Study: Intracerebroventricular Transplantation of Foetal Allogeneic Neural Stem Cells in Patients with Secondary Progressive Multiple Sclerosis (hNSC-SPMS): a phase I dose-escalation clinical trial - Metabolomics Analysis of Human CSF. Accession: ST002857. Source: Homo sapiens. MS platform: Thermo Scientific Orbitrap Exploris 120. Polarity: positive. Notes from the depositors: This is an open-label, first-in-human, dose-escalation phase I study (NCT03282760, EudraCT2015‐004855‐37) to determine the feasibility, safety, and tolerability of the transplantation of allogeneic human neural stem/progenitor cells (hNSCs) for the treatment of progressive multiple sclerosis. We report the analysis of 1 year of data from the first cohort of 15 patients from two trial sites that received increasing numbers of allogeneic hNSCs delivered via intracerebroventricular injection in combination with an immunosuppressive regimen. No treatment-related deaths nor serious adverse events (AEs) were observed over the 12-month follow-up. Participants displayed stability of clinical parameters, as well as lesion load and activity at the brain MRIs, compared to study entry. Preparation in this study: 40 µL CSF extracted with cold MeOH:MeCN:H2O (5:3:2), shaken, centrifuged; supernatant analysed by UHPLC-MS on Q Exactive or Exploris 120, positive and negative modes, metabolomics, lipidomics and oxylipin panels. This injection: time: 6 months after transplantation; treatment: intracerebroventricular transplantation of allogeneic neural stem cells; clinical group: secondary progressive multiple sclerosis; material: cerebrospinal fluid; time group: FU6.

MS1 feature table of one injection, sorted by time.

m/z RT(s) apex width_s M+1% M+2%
493.203 168 5.2e4 2 - -
359.028 169 1.3e5 2 - -
67.042 169 5.2e4 5 - -
763.084 169 2.0e5 1 70 43
879.189 169 1.3e5 2 - -
312.326 169 1.2e5 3 - -
711.128 169 1.1e5 2 - -
717.079 169 6.6e4 1 - -
725.143 169 5.2e4 6 50 -
482.405 169 3.2e5 2 28 -
570.458 169 1.2e5 1 - -
505.087 169 1.1e5 2 50 34
712.128 169 8.9e4 1 60 -
380.277 169 6.8e4 1 - -
695.097 169 6.3e4 2 - -
124.087 170 5.6e5 1 - -
83.060 170 4.6e5 1 - -
113.071 170 3.8e5 1 - -
526.432 170 2.1e5 2 34 -
87.092 170 2.0e5 1 - -
451.340 170 6.1e4 1 - -
140.068 170 2.8e5 4 - -
234.132 170 8.9e4 2 - -
713.107 170 8.5e4 2 73 37
425.288 170 5.5e5 1 25 -
360.324 170 2.8e5 1 19 -
353.266 170 1.7e5 2 - -
239.237 170 1.4e5 1 - -
697.659 170 6.1e4 1 - -
575.126 170 5.1e4 1 - -
785.147 171 3.7e5 2 70 57
321.315 171 2.0e5 2 36 -
412.296 171 8.1e4 1 - -
721.185 171 4.5e5 2 63 44
878.284 171 3.4e5 1 71 59
675.676 171 2.8e5 2 46 -
635.130 171 2.6e5 3 41 -
872.181 171 1.7e5 3 87 42
905.080 171 1.6e5 3 59 74
350.327 171 1.2e5 1 - -
704.211 171 1.1e5 3 - -
876.267 171 1.1e5 1 - -
768.118 171 1.0e5 2 - -
781.190 171 9.2e4 2 - -
311.255 171 8.6e4 1 - -
394.353 171 3.3e5 2 - -
716.229 171 3.2e5 2 56 40
438.379 171 2.8e5 3 30 -
727.123 171 1.6e5 1 64 48
651.125 171 1.5e5 1 37 35
123.964 171 1.4e5 3 - -
124.087 171 7.9e4 1 - -
880.189 171 1.7e5 1 - -
819.214 171 1.2e5 2 - -
224.063 172 7.2e5 2 - -
446.120 172 7.1e5 3 - -
375.095 172 6.7e5 2 - -
505.105 172 5.2e5 2 - -
322.078 172 5.1e5 2 - -
225.060 172 5.0e5 2 - -
73.046 172 4.4e5 2 - -
389.112 172 2.4e5 4 - -
139.908 172 2.4e5 2 - -
544.109 172 8.6e5 2 48 29
281.052 172 8.3e5 2 - -
315.093 172 4.4e5 2 - -
299.079 172 3.3e5 2 - -
168.055 172 1.9e5 2 - -
150.044 172 1.9e5 2 - -
147.064 172 1.8e5 2 - -
617.091 173 3.9e5 2 - -
543.103 173 3.5e5 2 - -
308.026 173 3.2e5 3 - -
298.082 173 3.2e5 3 - -
695.106 173 2.4e5 2 - -
282.051 173 2.4e5 4 - -
586.201 173 1.9e5 2 - -
301.059 173 1.3e5 3 - -
356.285 173 4.8e5 3 - -
568.191 173 4.2e5 2 - -
299.062 173 8.3e5 2 - -
177.040 173 6.4e5 2 - -
585.204 173 6.4e5 2 - -
877.189 173 6.1e5 4 58 76
98.512 173 1.8e5 1 - -
300.061 173 1.4e5 2 - -
67.042 173 1.3e5 2 - -
709.149 174 7.7e5 1 66 35
443.334 174 7.1e5 1 23 -
540.125 174 4.9e5 1 - -
247.167 174 3.2e5 2 - -
721.185 174 2.1e5 1 - -
542.121 174 2.0e5 2 - -
451.340 174 6.2e5 1 20 -
711.128 174 3.8e5 2 - -
878.283 174 3.2e5 1 - -
871.181 174 2.8e5 4 81 -
708.171 174 2.4e5 1 71 -
702.214 174 2.4e5 1 - -
722.186 174 2.1e5 1 - -
